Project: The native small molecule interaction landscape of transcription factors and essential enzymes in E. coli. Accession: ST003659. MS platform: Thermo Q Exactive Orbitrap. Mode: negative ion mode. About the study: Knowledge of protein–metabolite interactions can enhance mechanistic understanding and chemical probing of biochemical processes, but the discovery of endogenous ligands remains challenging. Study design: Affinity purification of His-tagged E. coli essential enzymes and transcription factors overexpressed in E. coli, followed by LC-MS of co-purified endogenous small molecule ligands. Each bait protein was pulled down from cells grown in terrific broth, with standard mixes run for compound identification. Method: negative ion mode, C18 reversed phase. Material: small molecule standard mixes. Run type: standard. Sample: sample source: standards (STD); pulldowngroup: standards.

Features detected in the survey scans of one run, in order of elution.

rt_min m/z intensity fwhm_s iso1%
0.48 438.848 3.1e5 15 -
0.48 484.854 1.9e5 14 12
0.48 422.871 1.4e5 14 23
0.48 538.829 1.4e5 11 -
0.48 424.845 1.2e5 16 23
0.50 174.955 7.4e6 33 3
0.50 304.914 6.0e6 17 6
0.50 434.871 1.6e6 12 8
0.50 418.894 8.6e5 13 19
0.50 158.977 6.5e5 33 13
0.50 568.805 1.4e5 13 18
0.50 264.970 1.3e5 6 -
0.50 438.864 1.1e5 11 -
0.50 394.928 8.7e4 5 -
0.51 564.829 4.3e5 11 11
0.51 548.851 1.8e5 12 25
0.51 402.916 1.5e5 12 32
0.51 694.787 1.2e5 10 -
0.51 522.847 1.1e5 14 17
0.51 520.856 1.0e5 16 23
0.53 288.936 1.7e6 16 15
0.53 494.850 4.2e5 12 8
0.53 308.906 2.7e5 15 -
0.53 552.807 2.0e5 12 12
0.53 272.959 1.5e5 15 28
0.53 422.849 1.2e5 16 -
0.53 608.831 9.2e4 11 -
0.53 323.884 9.0e4 16 -
0.55 320.886 1.2e6 17 6
0.55 150.982 1.1e6 16 3
0.55 382.903 7.5e5 14 6
0.55 340.919 6.3e5 13 5
0.55 450.844 5.8e5 15 11
0.55 210.961 3.5e5 14 -
0.55 236.968 2.0e5 15 12
0.55 354.909 1.8e5 13 -
0.55 172.867 1.7e5 29 -
0.55 310.857 1.4e5 17 -
0.55 442.883 1.3e5 11 -
0.55 624.809 1.3e5 12 -
